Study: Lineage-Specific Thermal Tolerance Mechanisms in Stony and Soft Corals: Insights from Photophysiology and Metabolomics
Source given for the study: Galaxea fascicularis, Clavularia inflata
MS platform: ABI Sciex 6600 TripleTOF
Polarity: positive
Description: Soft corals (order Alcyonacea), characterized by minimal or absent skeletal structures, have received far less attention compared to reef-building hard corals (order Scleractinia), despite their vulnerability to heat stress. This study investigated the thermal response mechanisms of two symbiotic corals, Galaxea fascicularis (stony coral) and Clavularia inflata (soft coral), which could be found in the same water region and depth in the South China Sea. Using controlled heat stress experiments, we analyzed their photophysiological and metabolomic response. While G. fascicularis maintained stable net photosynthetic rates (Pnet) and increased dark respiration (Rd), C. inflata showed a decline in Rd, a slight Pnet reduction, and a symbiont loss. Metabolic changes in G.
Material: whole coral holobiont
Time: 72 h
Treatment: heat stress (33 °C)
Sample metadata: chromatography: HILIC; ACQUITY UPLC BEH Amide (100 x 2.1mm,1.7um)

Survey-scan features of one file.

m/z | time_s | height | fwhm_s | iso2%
126.077 | 8 | 1.6e7 | 7 | -
126.077 | 16 | 1.7e7 | 4 | -
110.071 | 17 | 1.9e7 | 24 | -
97.076 | 18 | 1.6e7 | 25 | -
126.077 | 19 | 1.6e7 | 3 | -
83.061 | 28 | 2.3e7 | 7 | -
663.454 | 30 | 2.2e8 | 2 | 11
607.392 | 30 | 3.4e7 | 2 | -
269.226 | 31 | 3.3e7 | 5 | -
937.568 | 31 | 2.8e7 | 3 | -
545.493 | 31 | 2.5e7 | 3 | -
429.373 | 31 | 2.1e8 | 3 | -
559.377 | 31 | 3.3e7 | 2 | -
503.389 | 31 | 3.2e7 | 3 | -
267.211 | 31 | 2.7e7 | 4 | -
585.428 | 31 | 2.1e7 | 5 | -
587.446 | 31 | 1.7e7 | 3 | -
617.383 | 31 | 1.7e7 | 3 | -
262.217 | 31 | 1.5e7 | 5 | -
229.195 | 31 | 1.4e7 | 3 | -
299.201 | 32 | 3.7e8 | 3 | -
563.266 | 32 | 1.7e8 | 2 | -
428.389 | 32 | 1.3e8 | 3 | -
446.399 | 32 | 1.2e8 | 3 | -
301.216 | 32 | 9.8e7 | 3 | -
501.373 | 32 | 7.5e7 | 3 | -
499.357 | 32 | 7.3e7 | 3 | -
512.504 | 32 | 6.2e7 | 2 | -
519.307 | 32 | 6.2e7 | 3 | -
519.384 | 32 | 6.0e7 | 3 | 9
357.206 | 32 | 5.5e7 | 3 | -
515.352 | 32 | 4.6e7 | 3 | -
281.190 | 32 | 4.2e7 | 3 | -
203.179 | 32 | 4.2e7 | 4 | -
439.209 | 32 | 3.8e7 | 2 | -
579.260 | 32 | 3.1e7 | 2 | -
535.378 | 32 | 3.0e7 | 3 | -
358.238 | 32 | 3.0e7 | 2 | -
497.342 | 32 | 2.7e7 | 3 | -
540.535 | 32 | 2.7e7 | 2 | -
339.195 | 32 | 2.4e7 | 3 | -
227.179 | 32 | 2.4e7 | 3 | -
255.211 | 32 | 2.1e7 | 3 | -
892.534 | 32 | 2.0e7 | 2 | -
614.238 | 32 | 1.8e7 | 2 | -
243.138 | 32 | 1.6e7 | 5 | -
575.373 | 32 | 1.5e7 | 3 | -
219.138 | 32 | 1.5e7 | 5 | -
517.368 | 33 | 7.4e7 | 3 | -
346.274 | 33 | 4.9e7 | 3 | -
533.363 | 33 | 4.5e7 | 3 | -
253.195 | 33 | 3.8e7 | 6 | -
545.255 | 33 | 3.3e7 | 2 | -
410.233 | 33 | 3.3e7 | 3 | -
280.264 | 33 | 2.5e7 | 3 | -
121.101 | 33 | 2.0e7 | 7 | -
505.292 | 33 | 2.0e7 | 3 | -
271.242 | 33 | 2.0e7 | 3 | -
310.238 | 33 | 2.0e7 | 2 | -
444.384 | 33 | 1.9e7 | 2 | -
359.222 | 33 | 1.9e7 | 3 | -
283.206 | 33 | 1.9e7 | 4 | -
551.373 | 33 | 1.8e7 | 3 | -
95.086 | 33 | 1.8e7 | 9 | -
746.593 | 33 | 1.7e7 | 3 | -
317.211 | 33 | 1.6e7 | 10 | -
344.258 | 33 | 1.5e7 | 3 | -
81.070 | 33 | 1.5e7 | 9 | -
328.263 | 33 | 1.4e7 | 3 | -
583.414 | 33 | 1.7e8 | 3 | -
565.281 | 33 | 1.2e8 | 2 | -
565.404 | 33 | 4.3e7 | 3 | -
225.164 | 33 | 3.1e7 | 6 | -
462.394 | 33 | 2.6e7 | 3 | -
201.164 | 33 | 2.4e7 | 9 | -
219.174 | 33 | 2.0e7 | 6 | -
187.148 | 33 | 1.4e7 | 7 | -
297.185 | 34 | 1.8e9 | 3 | 2
315.195 | 34 | 6.6e8 | 3 | 2
279.174 | 34 | 1.4e8 | 3 | -
582.406 | 34 | 1.0e8 | 5 | -
553.331 | 34 | 9.8e7 | 3 | -
241.122 | 34 | 6.4e7 | 3 | -
169.101 | 34 | 5.2e7 | 5 | -
159.117 | 34 | 5.1e7 | 5 | -
183.117 | 34 | 3.5e7 | 5 | -
209.132 | 34 | 3.5e7 | 5 | -
229.122 | 34 | 3.5e7 | 4 | -
518.493 | 34 | 3.3e7 | 3 | -
337.177 | 34 | 3.0e7 | 3 | -
215.107 | 34 | 2.7e7 | 3 | -
185.132 | 34 | 2.5e7 | 6 | -
203.107 | 34 | 2.4e7 | 5 | -
197.132 | 34 | 2.3e7 | 5 | -
287.201 | 34 | 2.3e7 | 4 | -
641.420 | 34 | 2.2e7 | 6 | -
167.085 | 34 | 2.0e7 | 5 | -
175.075 | 34 | 2.0e7 | 5 | -
223.112 | 34 | 1.9e7 | 3 | -
199.148 | 34 | 1.8e7 | 7 | -
133.101 | 34 | 1.8e7 | 6 | -
165.070 | 34 | 1.7e7 | 5 | -
131.086 | 34 | 1.5e7 | 5 | -
231.138 | 34 | 1.4e7 | 6 | -
161.132 | 34 | 1.4e7 | 10 | -
187.075 | 34 | 1.4e7 | 3 | -
766.453 | 34 | 1.3e7 | 3 | -
213.091 | 34 | 1.3e7 | 4 | -
533.255 | 35 | 8.5e8 | 3 | 7
251.179 | 35 | 1.6e8 | 3 | -
271.169 | 35 | 9.3e7 | 3 | -
469.306 | 35 | 7.9e7 | 3 | -
397.199 | 35 | 7.4e7 | 4 | -
269.190 | 35 | 6.8e7 | 4 | -
155.086 | 35 | 4.6e7 | 5 | -
375.217 | 35 | 4.3e7 | 3 | -
145.101 | 35 | 3.9e7 | 5 | -
255.138 | 35 | 3.8e7 | 3 | -
157.101 | 35 | 3.7e7 | 5 | -
195.117 | 35 | 3.7e7 | 4 | -
227.107 | 35 | 3.3e7 | 3 | -
211.148 | 35 | 3.3e7 | 5 | -
171.117 | 35 | 3.1e7 | 6 | -
413.173 | 35 | 3.1e7 | 4 | -
181.101 | 35 | 3.0e7 | 5 | -
147.117 | 35 | 2.6e7 | 5 | -
201.091 | 35 | 2.6e7 | 3 | -
406.259 | 35 | 2.6e7 | 3 | -
173.132 | 35 | 2.5e7 | 7 | -
392.243 | 35 | 2.4e7 | 3 | -
189.091 | 35 | 2.4e7 | 5 | -
261.164 | 35 | 2.1e7 | 4 | -
223.148 | 35 | 2.0e7 | 5 | -
191.107 | 35 | 1.8e7 | 5 | -
109.101 | 35 | 1.8e7 | 9 | -
282.279 | 35 | 1.7e7 | 3 | -
107.086 | 35 | 1.5e7 | 8 | -
237.127 | 35 | 1.5e7 | 3 | -
143.086 | 35 | 1.4e7 | 5 | -
177.091 | 35 | 1.4e7 | 5 | -
313.180 | 35 | 1.4e7 | 7 | -
117.070 | 35 | 1.4e7 | 5 | -
360.254 | 35 | 1.3e7 | 5 | -
567.260 | 35 | 9.3e7 | 3 | -
496.306 | 35 | 3.3e7 | 3 | -
419.254 | 35 | 3.0e7 | 4 | -
391.336 | 35 | 2.5e7 | 4 | -
91.054 | 35 | 2.2e7 | 10 | -
675.425 | 35 | 1.4e7 | 4 | -
118.065 | 35 | 1.3e7 | 10 | -
433.271 | 35 | 1.3e7 | 5 | -
615.404 | 36 | 1.1e8 | 3 | 21
581.399 | 36 | 7.5e7 | 5 | -
599.407 | 36 | 4.4e7 | 4 | -
443.352 | 36 | 3.1e7 | 3 | -
598.426 | 36 | 2.9e7 | 4 | -
563.388 | 36 | 2.8e7 | 5 | -
285.221 | 36 | 2.8e7 | 6 | -
287.237 | 36 | 2.3e7 | 3 | -
410.348 | 36 | 2.3e7 | 2 | -
598.399 | 36 | 2.3e7 | 4 | -
296.258 | 36 | 1.8e7 | 2 | -
555.383 | 36 | 1.7e7 | 3 | -
630.416 | 36 | 1.5e7 | 3 | -
613.425 | 36 | 1.5e7 | 4 | -
415.211 | 37 | 3.0e8 | 3 | -
425.342 | 37 | 1.3e8 | 3 | -
549.250 | 37 | 8.3e7 | 3 | -
451.342 | 37 | 7.5e7 | 3 | -
119.086 | 37 | 7.1e7 | 5 | -
572.504 | 37 | 3.4e7 | 3 | -
646.375 | 37 | 3.2e7 | 5 | -
597.393 | 37 | 2.8e7 | 4 | -
432.238 | 37 | 2.0e7 | 3 | -
303.232 | 37 | 1.8e7 | 5 | -
135.081 | 37 | 1.6e7 | 3 | -
181.122 | 37 | 1.5e7 | 6 | -
601.424 | 37 | 1.5e7 | 4 | -
387.180 | 37 | 2.4e8 | 3 | -
457.331 | 37 | 1.9e8 | 5 | -
423.310 | 37 | 1.1e8 | 3 | 4
439.321 | 37 | 9.9e7 | 4 | -
105.070 | 37 | 7.6e7 | 3 | -
629.347 | 37 | 3.3e7 | 5 | 11
480.405 | 37 | 2.5e7 | 3 | -
474.358 | 37 | 1.9e7 | 4 | -
121.065 | 37 | 1.8e7 | 4 | -
569.326 | 37 | 1.6e7 | 6 | -
498.416 | 38 | 1.2e8 | 3 | -
478.280 | 38 | 1.1e8 | 3 | -
364.263 | 38 | 9.2e7 | 3 | 4
478.389 | 38 | 8.4e7 | 3 | -
470.384 | 38 | 7.0e7 | 3 | -
389.320 | 38 | 5.5e7 | 3 | -
484.400 | 38 | 5.2e7 | 3 | -
514.410 | 38 | 4.7e7 | 2 | -
492.369 | 38 | 2.9e7 | 4 | -
452.373 | 38 | 2.8e7 | 2 | -
460.378 | 38 | 2.2e7 | 3 | -
395.279 | 38 | 2.1e7 | 2 | -
442.368 | 38 | 2.0e7 | 3 | -
407.330 | 38 | 1.7e7 | 3 | -
470.418 | 38 | 1.6e7 | 3 | -
424.357 | 38 | 1.6e7 | 2 | -
405.277 | 38 | 1.5e7 | 3 | -
429.337 | 38 | 1.5e7 | 3 | -
466.389 | 38 | 1.4e7 | 3 | -
455.316 | 38 | 1.4e7 | 7 | -
441.336 | 39 | 7.0e8 | 3 | 6
165.091 | 39 | 5.7e8 | 3 | -
459.347 | 39 | 2.0e8 | 3 | 7
362.269 | 39 | 9.5e7 | 3 | -
217.122 | 39 | 6.7e7 | 3 | -
420.274 | 39 | 5.2e7 | 3 | -
423.326 | 39 | 5.1e7 | 3 | -
382.274 | 39 | 3.3e7 | 3 | -
475.342 | 39 | 3.1e7 | 4 | -
232.170 | 39 | 2.8e7 | 5 | -
205.122 | 39 | 2.1e7 | 9 | -
137.096 | 39 | 2.0e7 | 3 | -
473.326 | 39 | 1.5e7 | 5 | -
206.154 | 39 | 1.5e7 | 3 | -
349.274 | 39 | 5.2e8 | 3 | -
377.305 | 39 | 4.8e8 | 3 | -
494.384 | 39 | 3.4e8 | 3 | -
383.279 | 39 | 1.5e8 | 3 | -
367.284 | 39 | 1.2e8 | 3 | -
333.242 | 39 | 1.1e8 | 3 | -
407.292 | 39 | 1.1e8 | 3 | 6
476.373 | 39 | 7.4e7 | 3 | -
395.316 | 39 | 7.0e7 | 3 | -
440.352 | 39 | 6.6e7 | 3 | -
331.227 | 39 | 5.9e7 | 3 | -
246.097 | 39 | 5.1e7 | 3 | -
321.242 | 39 | 3.8e7 | 3 | -
335.258 | 39 | 3.8e7 | 3 | -
359.258 | 39 | 3.2e7 | 3 | -
565.245 | 39 | 2.7e7 | 3 | -
98.984 | 39 | 2.7e7 | 3 | -
347.258 | 39 | 2.5e7 | 3 | -
331.263 | 39 | 2.3e7 | 3 | -
437.273 | 39 | 2.0e7 | 2 | -
538.374 | 39 | 2.0e7 | 4 | -
363.289 | 39 | 1.9e7 | 3 | -
379.261 | 39 | 1.8e7 | 3 | -
510.379 | 39 | 1.8e7 | 2 | -
593.276 | 39 | 1.7e7 | 2 | -
393.276 | 39 | 1.7e7 | 3 | -
375.290 | 39 | 1.7e7 | 3 | -
155.010 | 39 | 1.7e7 | 4 | -
412.314 | 39 | 1.6e7 | 2 | -
337.274 | 39 | 1.6e7 | 3 | -
359.294 | 39 | 1.5e7 | 3 | -
257.190 | 39 | 1.5e7 | 3 | -
296.242 | 39 | 1.4e7 | 2 | -
607.436 | 40 | 7.4e7 | 3 | -
609.451 | 40 | 4.2e7 | 3 | -
633.452 | 40 | 3.4e7 | 3 | -
635.467 | 40 | 2.3e7 | 3 | -
611.467 | 40 | 1.5e7 | 3 | 30
250.180 | 40 | 1.3e7 | 5 | -
572.504 | 41 | 3.1e7 | 3 | -
734.557 | 41 | 2.7e7 | 3 | 12
558.488 | 41 | 1.5e7 | 4 | -
720.541 | 41 | 1.4e7 | 5 | 25
272.201 | 42 | 2.7e7 | 4 | -
330.337 | 43 | 4.6e7 | 5 | -
302.305 | 46 | 2.5e7 | 5 | -
372.384 | 47 | 1.5e8 | 5 | 4
358.368 | 47 | 7.8e7 | 5 | 3
381.300 | 48 | 1.8e7 | 3 | -
344.352 | 49 | 9.3e7 | 6 | 3
436.269 | 49 | 6.4e7 | 3 | 4
494.384 | 49 | 6.0e7 | 5 | 7
633.452 | 49 | 4.6e7 | 3 | -
812.531 | 49 | 4.2e7 | 3 | -
635.467 | 49 | 3.6e7 | 3 | 11
814.545 | 49 | 3.5e7 | 4 | 16
359.258 | 49 | 2.8e7 | 3 | -
607.436 | 50 | 1.1e8 | 3 | -
333.242 | 50 | 1.1e8 | 4 | -
609.451 | 50 | 6.9e7 | 3 | -
331.227 | 50 | 5.0e7 | 4 | -
335.258 | 50 | 3.5e7 | 3 | -
611.467 | 50 | 2.4e7 | 3 | -
791.471 | 50 | 1.5e7 | 4 | -
337.274 | 50 | 1.3e7 | 4 | -
786.515 | 51 | 9.3e7 | 3 | -
788.529 | 51 | 5.6e7 | 3 | -
378.264 | 51 | 1.6e7 | 3 | -
266.175 | 51 | 1.5e7 | 3 | -
305.211 | 51 | 1.4e7 | 3 | -
411.311 | 53 | 1.0e8 | 3 | 5
377.305 | 53 | 1.5e8 | 5 | 4
395.316 | 53 | 8.3e7 | 5 | 4
359.295 | 53 | 1.5e7 | 5 | -
295.238 | 55 | 4.5e7 | 3 | -
277.180 | 55 | 2.1e7 | 5 | -
383.279 | 56 | 2.3e8 | 5 | 4
381.300 | 56 | 6.4e7 | 5 | 6
349.274 | 57 | 2.8e8 | 6 | 3
367.284 | 57 | 1.7e8 | 6 | 4
331.263 | 57 | 2.5e7 | 6 | -
365.269 | 59 | 2.2e7 | 8 | -
165.091 | 60 | 2.9e7 | 5 | -
246.097 | 60 | 5.9e7 | 5 | 2
355.248 | 60 | 1.8e7 | 5 | -
168.066 | 60 | 1.5e7 | 5 | -
612.409 | 61 | 1.7e7 | 5 | 8
126.055 | 61 | 1.5e7 | 5 | -
353.269 | 61 | 1.4e7 | 6 | -
590.427 | 61 | 1.4e7 | 5 | 6
321.243 | 62 | 2.3e7 | 9 | -
438.358 | 62 | 1.4e7 | 3 | -
339.253 | 63 | 2.2e7 | 7 | -
83.061 | 65 | 2.2e7 | 36 | -
124.087 | 65 | 1.4e7 | 38 | -
330.337 | 68 | 6.5e7 | 7 | 3
393.276 | 70 | 2.1e7 | 9 | 4
98.984 | 70 | 2.0e7 | 8 | -
407.292 | 70 | 1.2e8 | 9 | 4
424.319 | 70 | 2.1e7 | 9 | 5
302.305 | 72 | 6.2e7 | 8 | 2
379.261 | 76 | 2.0e7 | 11 | -
274.274 | 76 | 6.7e8 | 9 | 2
318.300 | 78 | 1.4e8 | 8 | 2
362.326 | 78 | 2.2e7 | 8 | -
565.245 | 78 | 2.1e7 | 6 | 9
386.399 | 78 | 1.7e7 | 8 | -
372.384 | 80 | 3.0e8 | 8 | 3
358.368 | 81 | 1.8e8 | 7 | 3
84.045 | 81 | 1.6e7 | 19 | -
126.055 | 81 | 1.5e7 | 13 | -
344.352 | 82 | 2.6e8 | 7 | 3
872.603 | 82 | 1.4e8 | 24 | 21
246.243 | 82 | 3.3e7 | 9 | -
548.416 | 83 | 1.5e7 | 13 | 10
99.055 | 84 | 1.8e7 | 100 | -
83.060 | 84 | 2.1e7 | 18 | -
124.087 | 86 | 1.3e7 | 15 | -
572.504 | 87 | 2.5e7 | 7 | 9
734.557 | 87 | 2.1e7 | 7 | 15
377.305 | 90 | 1.6e7 | 6 | -
395.316 | 90 | 1.6e7 | 6 | -
720.541 | 90 | 1.3e7 | 7 | 22
218.211 | 93 | 2.8e7 | 5 | -
83.060 | 94 | 2.1e7 | 5 | -
83.060 | 99 | 2.0e7 | 5 | -
367.284 | 103 | 3.3e7 | 5 | 3
349.274 | 103 | 2.0e7 | 5 | -
768.590 | 104 | 9.9e7 | 32 | -
546.400 | 105 | 3.0e7 | 7 | -
84.044 | 105 | 1.6e7 | 9 | -
126.055 | 105 | 1.5e7 | 3 | -
568.382 | 105 | 1.4e7 | 7 | -
769.593 | 106 | 4.9e7 | 32 | -
83.060 | 108 | 1.9e7 | 22 | -
800.603 | 109 | 5.8e8 | 24 | 16
88.956 | 109 | 2.6e7 | 23 | -
89.068 | 110 | 1.4e7 | 21 | -
126.055 | 112 | 1.4e7 | 7 | -
313.274 | 113 | 1.4e7 | 7 | -
349.237 | 113 | 1.5e8 | 7 | -
257.190 | 113 | 4.8e7 | 7 | 3
528.317 | 113 | 3.8e7 | 7 | -
533.272 | 113 | 3.2e7 | 7 | -
239.179 | 113 | 1.8e7 | 7 | -
188.092 | 114 | 1.0e8 | 7 | -
351.253 | 114 | 9.1e7 | 7 | 2
170.081 | 114 | 6.6e7 | 7 | -
259.206 | 114 | 2.2e7 | 7 | -
84.044 | 114 | 1.8e7 | 4 | -
530.333 | 114 | 1.6e7 | 7 | -
215.179 | 114 | 1.6e7 | 7 | -
535.288 | 114 | 1.5e7 | 7 | 12
766.619 | 115 | 2.7e7 | 7 | -
598.429 | 115 | 2.5e7 | 10 | -
126.055 | 117 | 2.5e7 | 5 | -
385.164 | 117 | 1.8e7 | 5 | -
198.079 | 119 | 1.5e9 | 9 | 5
576.447 | 119 | 2.2e7 | 8 | 8
609.250 | 119 | 1.4e7 | 6 | 19
118.123 | 119 | 3.7e8 | 8 | -
315.195 | 119 | 1.6e8 | 7 | 4
220.061 | 119 | 6.7e7 | 9 | 5
236.035 | 119 | 2.4e7 | 10 | 9
100.112 | 120 | 2.7e7 | 9 | -
119.126 | 120 | 2.4e7 | 8 | -
417.133 | 120 | 2.2e7 | 9 | 10
614.206 | 121 | 3.4e7 | 8 | -
401.159 | 121 | 1.5e7 | 7 | -
710.557 | 121 | 1.5e7 | 5 | 14
204.087 | 122 | 2.0e8 | 8 | 1
138.055 | 122 | 6.7e7 | 9 | -
548.416 | 122 | 6.1e7 | 5 | 7
186.076 | 122 | 5.9e7 | 9 | -
84.044 | 122 | 4.6e7 | 9 | -
126.055 | 122 | 4.5e7 | 7 | -
154.053 | 122 | 1.8e7 | 6 | -
144.066 | 122 | 1.8e7 | 8 | -
